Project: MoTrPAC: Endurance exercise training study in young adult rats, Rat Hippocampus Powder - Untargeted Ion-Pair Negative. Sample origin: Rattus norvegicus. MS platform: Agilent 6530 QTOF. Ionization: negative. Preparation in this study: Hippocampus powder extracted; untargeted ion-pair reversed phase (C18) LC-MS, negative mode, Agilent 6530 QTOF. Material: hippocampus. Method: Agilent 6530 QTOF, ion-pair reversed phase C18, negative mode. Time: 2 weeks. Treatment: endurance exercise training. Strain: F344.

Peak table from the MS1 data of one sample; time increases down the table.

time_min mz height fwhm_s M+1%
14.92 578.292 3.9e3 8 -
14.92 651.327 3.6e3 8 -
14.92 130.935 2.5e3 11 -
14.92 470.226 2.2e3 11 -
14.92 570.246 2.2e3 7 -
14.92 493.302 2.2e3 11 -
14.92 994.279 2.1e3 6 -
14.92 558.255 1.2e3 11 -
14.92 542.262 1.2e3 11 -
14.92 955.910 1.1e3 7 -
14.92 112.978 1.0e3 10 -
14.92 646.275 9.6e2 6 -
14.93 779.152 4.2e3 11 39
14.93 714.244 4.1e3 7 -
14.93 552.234 3.1e3 5 -
14.93 607.242 2.7e3 8 -
14.93 1034.066 2.5e3 11 -
14.93 695.185 2.2e3 11 -
14.93 799.217 1.7e3 13 -
14.93 143.981 1.6e3 6 -
14.93 884.185 1.6e3 14 56
14.93 1119.033 1.6e3 10 -
14.93 708.299 1.4e3 7 -
14.93 893.450 1.4e3 8 -
14.93 823.551 1.3e3 11 -
14.93 621.259 1.1e3 5 -
14.93 787.553 1.0e3 11 -
14.93 1050.490 9.4e2 5 -
14.95 597.260 4.2e3 5 23
14.95 526.247 3.9e3 10 -
14.95 980.946 3.6e3 11 -
14.95 864.124 3.6e3 11 29
14.95 949.095 2.8e3 7 -
14.95 656.783 1.9e3 11 -
14.95 497.280 1.8e3 11 -
14.95 554.262 1.7e3 11 -
14.95 1091.527 1.6e3 7 -
14.95 303.210 1.2e3 5 -
14.95 978.426 9.7e2 5 -
14.95 701.300 9.3e2 5 -
14.98 670.184 3.7e3 4 28
14.98 582.239 3.4e3 11 -
14.98 1067.529 2.5e3 11 -
14.98 691.248 2.3e3 8 -
14.98 1166.607 1.3e3 11 -
14.98 969.157 1.2e3 8 -
14.98 528.433 9.7e2 5 -
14.98 1010.071 9.4e2 10 -
15.02 860.255 4.1e3 6 51
15.02 775.275 3.4e3 6 37
15.02 945.231 3.3e3 5 44
15.02 684.350 3.0e3 7 -
15.02 1053.341 2.8e3 7 38
15.02 544.282 2.1e3 6 -
15.02 1030.207 2.0e3 6 -
15.02 1115.187 1.6e3 6 34
15.02 475.330 1.5e3 8 -
15.02 799.432 1.2e3 8 -
15.02 399.322 9.8e2 8 -
15.03 983.996 3.7e3 8 -
15.03 882.533 1.8e3 5 55
15.03 727.376 1.7e3 8 75
15.03 822.611 1.6e3 8 -
15.03 557.293 1.5e3 6 -
15.03 727.645 1.5e3 8 -
15.03 143.992 1.3e3 8 -
15.03 495.335 9.9e2 8 -
15.03 713.362 9.7e2 6 -
15.05 578.347 4.2e3 4 36
15.05 981.020 3.7e3 8 21
15.05 679.247 3.7e3 5 34
15.05 591.292 2.9e3 5 -
15.05 362.238 1.8e3 5 -
15.05 667.623 1.8e3 8 -
15.05 934.178 1.8e3 5 -
15.05 849.203 1.6e3 5 -
15.05 497.316 1.5e3 8 -
15.05 1104.001 1.5e3 8 -
15.05 312.173 1.4e3 8 -
15.05 472.004 1.3e3 5 -
15.05 1104.131 1.2e3 5 -
15.05 1189.107 1.1e3 4 -
15.05 441.238 1.1e3 4 -
15.05 660.347 1.1e3 7 -
15.05 471.265 9.7e2 8 -
15.05 766.358 9.4e2 13 -
15.07 594.133 3.6e3 5 30
15.07 764.087 3.4e3 5 -
15.07 764.222 2.9e3 5 32
15.07 337.206 2.9e3 7 -
15.07 1081.719 2.5e3 8 -
15.07 656.832 2.4e3 8 40
15.07 389.310 2.4e3 8 -
15.07 934.043 2.2e3 5 -
15.07 849.065 2.0e3 5 -
15.07 297.154 1.8e3 8 -
15.07 573.307 1.8e3 6 -
15.07 421.203 1.8e3 5 -
15.07 575.375 1.7e3 8 -
15.07 657.274 1.4e3 7 -
15.07 1019.159 1.3e3 5 -
15.07 680.114 1.2e3 5 -
15.07 882.616 1.1e3 8 -
15.08 809.600 4.0e3 8 53
15.08 682.285 3.1e3 4 -
15.08 826.787 2.7e3 8 -
15.08 1019.022 2.1e3 5 -
15.08 753.394 1.5e3 4 -
15.08 977.498 1.4e3 8 47
15.08 673.364 9.5e2 4 -
15.10 647.326 1.3e3 6 -
15.13 631.286 1.7e3 5 -
15.13 835.475 1.2e3 10 -
15.15 556.308 2.8e3 4 -
15.17 646.325 1.3e3 11 -
15.20 496.314 3.0e3 11 -
15.20 743.411 3.0e3 5 -
15.20 708.409 1.5e3 6 -
15.20 396.146 1.1e3 45 -
15.20 946.500 1.1e3 12 -
15.22 911.766 3.5e3 6 -
15.22 1166.696 2.9e3 4 -
15.22 570.328 2.5e3 6 -
15.22 432.216 1.9e3 4 -
15.22 425.259 1.8e3 5 -
15.22 469.029 1.5e3 5 -
15.22 561.359 1.4e3 6 -
15.22 706.393 1.4e3 8 -
15.22 787.611 1.1e3 21 -
15.22 709.367 1.0e3 17 -
15.23 924.372 3.4e3 6 58
15.23 670.392 3.4e3 7 30
15.23 568.328 2.7e3 9 -
15.23 527.338 2.6e3 6 -
15.23 526.298 2.5e3 7 -
15.23 469.284 2.0e3 6 -
15.23 760.428 1.6e3 6 -
15.23 971.185 1.5e3 8 -
15.23 737.398 1.5e3 6 51
15.23 886.211 1.5e3 7 -
15.23 607.333 9.8e2 6 -
15.23 1141.145 9.7e2 4 -
15.25 1008.224 3.7e3 5 38
15.25 481.331 2.7e3 6 39
15.25 716.258 2.5e3 5 -
15.25 1093.201 2.5e3 6 37
15.25 733.227 2.3e3 5 -
15.25 648.249 2.3e3 6 -
15.25 1104.684 2.3e3 5 -
15.25 1178.177 2.2e3 6 -
15.25 543.326 2.1e3 8 -
15.25 458.350 2.0e3 7 -
15.25 747.344 1.8e3 6 -
15.25 801.235 1.7e3 6 -
15.25 549.318 1.4e3 7 -
15.25 903.183 1.2e3 4 -
15.25 999.641 1.1e3 5 -
15.25 631.338 1.0e3 7 -
15.25 1056.165 1.0e3 7 -
15.25 942.316 1.0e3 4 -
15.25 484.278 1.0e3 7 -
15.25 369.220 1.0e3 7 -
15.25 656.369 9.7e2 4 -
15.27 652.384 2.3e3 7 -
15.27 723.385 2.0e3 8 57
15.27 772.363 1.6e3 6 66
15.27 513.310 1.3e3 7 -
15.27 1189.665 1.2e3 4 -
15.27 506.325 1.0e3 5 -
15.28 613.288 2.4e3 5 29
15.28 622.235 1.8e3 7 -
15.28 1019.649 1.7e3 7 49
15.28 616.285 1.3e3 5 -
15.28 753.390 1.3e3 10 -
15.28 707.212 1.2e3 7 -
15.28 1041.635 1.2e3 9 -
15.28 610.310 1.2e3 11 -
15.28 752.406 1.1e3 8 -
15.28 698.269 1.0e3 8 -
15.28 644.348 9.9e2 11 -
15.28 877.167 9.9e2 4 -
15.30 1163.646 4.3e3 5 -
15.30 537.256 4.2e3 6 37
15.30 534.282 2.7e3 7 -
15.30 1032.590 2.4e3 5 46
15.30 1023.645 2.3e3 6 51
15.30 1075.691 2.1e3 4 63
15.30 630.376 1.6e3 18 -
15.30 769.419 1.4e3 11 67
15.30 1026.319 1.3e3 18 -
15.30 1117.564 1.2e3 6 67
15.30 792.189 1.0e3 6 -
15.30 353.217 1.0e3 7 -
15.30 381.246 9.7e2 19 -
15.31 143.992 2.8e3 11 -
15.31 950.386 2.4e3 7 44
15.31 633.351 2.2e3 7 -
15.31 970.134 1.8e3 5 -
15.31 806.304 1.8e3 8 -
15.31 312.175 1.6e3 12 -
15.31 625.316 1.3e3 8 -
15.31 891.280 1.3e3 5 -
15.31 894.258 1.2e3 8 -
15.31 141.017 1.0e3 20 -
15.33 722.534 4.2e3 6 32
15.33 718.354 4.0e3 8 45
15.33 809.279 2.3e3 9 27
15.33 803.330 2.1e3 7 38
15.33 227.202 2.1e3 7 -
15.33 1131.679 1.6e3 6 88
15.33 312.177 1.6e3 8 -
15.33 888.305 1.5e3 6 -
15.33 820.515 1.4e3 10 47
15.33 309.204 1.0e3 8 -
15.35 1134.656 2.6e3 6 62
15.35 321.210 2.2e3 5 -
15.35 1067.646 1.9e3 5 43
15.35 806.497 1.8e3 6 -
15.35 351.221 1.8e3 7 -
15.35 484.365 1.7e3 7 -
15.35 608.356 1.6e3 9 -
15.35 699.385 1.6e3 10 -
15.35 390.311 1.6e3 9 -
15.35 530.303 1.5e3 4 -
15.35 528.475 1.3e3 21 -
15.35 487.340 1.0e3 9 -
15.35 979.236 9.5e2 5 -
15.35 594.341 9.4e2 9 -
15.36 281.249 4.2e3 7 29
15.36 572.316 3.9e3 10 32
15.36 1045.664 2.6e3 7 72
15.36 569.343 2.0e3 7 -
15.36 713.400 1.9e3 7 50
15.36 760.410 1.2e3 8 -
15.36 783.393 1.2e3 5 -
15.36 710.421 1.1e3 6 -
15.36 785.412 9.3e2 7 -
15.38 1152.163 4.2e3 10 36
15.38 506.292 2.0e3 5 -
15.38 715.414 1.6e3 7 -
15.38 742.270 1.5e3 6 -
15.38 1152.628 1.3e3 5 78
15.38 827.248 1.3e3 7 -
15.38 912.225 1.2e3 6 -
15.38 410.162 1.1e3 32 -
15.38 699.379 1.0e3 8 -
15.40 973.626 2.9e3 12 62
15.40 818.204 1.8e3 7 -
15.40 1052.335 1.7e3 14 79
15.40 1058.605 1.6e3 6 55
15.40 570.335 1.5e3 9 -
15.40 1143.581 9.7e2 12 -
15.41 648.248 3.3e3 6 -
15.41 733.227 2.6e3 6 -
15.41 560.300 2.5e3 4 -
15.41 556.308 1.9e3 5 -
15.41 683.387 1.8e3 8 -
15.41 747.342 1.7e3 5 -
15.41 421.238 1.6e3 6 -
15.41 903.181 1.5e3 8 -
15.41 680.412 1.5e3 7 -
15.41 715.368 1.4e3 4 -
15.41 696.395 1.2e3 6 -
15.41 694.365 1.2e3 10 -
15.41 697.372 1.2e3 8 -
15.41 712.438 1.1e3 6 -
15.41 774.562 1.1e3 6 -
15.43 729.385 3.2e3 6 48
15.43 1164.650 2.6e3 6 33
15.43 435.251 2.0e3 6 -
15.43 750.318 2.0e3 11 39
15.43 552.335 1.9e3 11 33
15.43 999.644 1.8e3 6 89
15.43 1084.618 1.4e3 4 -
15.43 562.314 1.1e3 7 -
15.43 988.160 1.0e3 5 -
15.43 1071.684 1.0e3 5 -
15.43 931.513 9.8e2 11 80
15.43 746.415 9.5e2 9 -
15.45 1178.178 3.8e3 8 35
15.45 1189.662 2.7e3 6 68
15.45 506.323 1.3e3 9 -
15.45 744.369 1.2e3 10 -
15.46 572.321 1.8e3 5 -
15.46 395.249 1.6e3 6 -
15.46 634.354 1.2e3 17 -
15.46 708.396 1.2e3 9 -
15.46 920.272 1.1e3 4 -
15.46 963.519 1.1e3 23 75
15.46 693.373 9.4e2 5 -
15.48 822.566 3.1e3 4 48
15.48 491.240 3.0e3 5 -
15.48 494.214 2.8e3 6 -
15.48 677.455 2.6e3 5 -
15.48 511.304 2.3e3 7 -
15.48 681.373 2.2e3 7 58
15.48 497.188 1.8e3 5 -
15.48 821.435 1.8e3 8 65
15.48 655.471 1.6e3 4 -
15.48 832.515 1.1e3 7 -
15.48 576.217 1.1e3 4 -
15.48 933.557 9.7e2 4 81
15.50 678.399 2.4e3 12 -
15.50 984.151 2.0e3 5 -
15.50 1024.207 1.6e3 6 -
15.50 338.196 1.5e3 8 -
15.50 1109.188 1.2e3 5 -
15.51 769.276 3.1e3 6 26
15.51 854.252 2.7e3 6 -
15.51 608.324 2.6e3 8 -
15.51 725.325 2.6e3 7 47
15.51 939.232 2.6e3 6 23
15.51 253.217 2.1e3 8 -
15.51 681.323 1.8e3 5 -
15.51 335.220 1.4e3 9 -
15.51 1194.166 1.3e3 4 -
15.51 955.972 1.1e3 16 -
15.51 626.339 1.0e3 8 -
15.53 653.455 4.3e3 3 37
15.53 983.994 3.9e3 140 -
15.53 654.366 1.4e3 7 -
15.53 725.394 1.1e3 15 -
15.55 521.261 3.5e3 6 -
15.55 606.240 2.4e3 6 -
15.55 579.440 1.8e3 3 -
15.55 578.349 1.6e3 5 -
15.55 630.302 1.4e3 8 -
15.55 704.412 1.2e3 10 -
15.55 883.538 1.1e3 5 -
15.55 1116.103 1.0e3 5 -
15.55 527.331 9.8e2 4 -
15.55 692.381 9.4e2 9 -
15.55 424.390 9.3e2 5 -
15.56 558.262 3.6e3 6 -
15.56 691.216 2.6e3 5 -
15.56 707.391 1.9e3 13 -
15.56 946.151 1.8e3 6 -
15.56 762.505 1.7e3 4 -
15.56 776.194 1.6e3 8 -
15.56 861.171 1.6e3 5 -
15.56 339.205 1.5e3 6 -
15.56 884.491 1.2e3 13 -
15.56 704.403 1.1e3 15 -
15.56 1031.125 1.1e3 6 -
15.56 537.318 1.1e3 7 -
15.56 571.346 9.4e2 8 -
15.58 485.144 4.2e3 7 25
15.58 555.191 4.1e3 7 34
15.58 799.410 3.4e3 6 59
15.58 558.166 2.8e3 6 37
15.58 640.170 2.3e3 5 -
15.58 634.220 2.0e3 7 -
15.58 1040.655 2.0e3 5 104
15.58 541.327 1.7e3 8 -
15.58 643.238 1.6e3 6 -
15.58 1038.682 1.6e3 5 -
15.58 643.144 1.6e3 6 -
15.58 886.192 1.6e3 7 -
15.58 881.414 1.6e3 4 -
15.58 793.460 1.5e3 5 -
15.58 884.388 1.5e3 5 -
15.58 708.405 1.2e3 7 -
15.58 984.995 1.1e3 32 -
15.58 698.391 9.8e2 7 -
15.60 609.278 4.3e3 6 30
15.60 549.243 3.7e3 7 29
15.60 631.258 3.4e3 6 -
15.60 716.235 2.4e3 7 -
15.60 637.195 2.0e3 7 -
15.60 130.945 1.5e3 20 -
15.60 682.389 1.5e3 9 -
15.60 726.388 1.5e3 12 -
15.60 520.313 1.1e3 18 -
15.60 782.568 1.0e3 8 -
15.60 1056.149 1.0e3 4 -
15.61 511.304 2.8e3 6 -
15.61 390.267 2.2e3 6 -
15.61 557.391 1.9e3 6 -
15.61 801.218 1.5e3 7 -
15.61 971.864 1.5e3 8 74
15.61 546.287 1.5e3 9 -
15.61 826.591 1.3e3 7 -
15.61 633.527 1.1e3 8 -
15.61 878.439 9.4e2 6 -
15.63 788.521 4.0e3 6 -
15.63 873.504 1.5e3 6 67
15.63 546.312 1.4e3 9 -
15.63 723.374 9.6e2 11 -
15.63 609.349 9.3e2 7 -
15.65 601.419 4.4e3 5 26
15.65 605.455 1.3e3 4 -
15.66 925.605 3.7e3 5 50
15.66 571.337 3.5e3 6 -
15.66 629.282 2.9e3 8 -
15.66 1032.566 2.3e3 5 77
15.66 947.587 2.3e3 4 66
15.66 1117.543 2.2e3 5 49
15.66 626.308 2.1e3 6 48
15.66 495.301 1.6e3 29 -
15.66 402.298 1.5e3 11 -
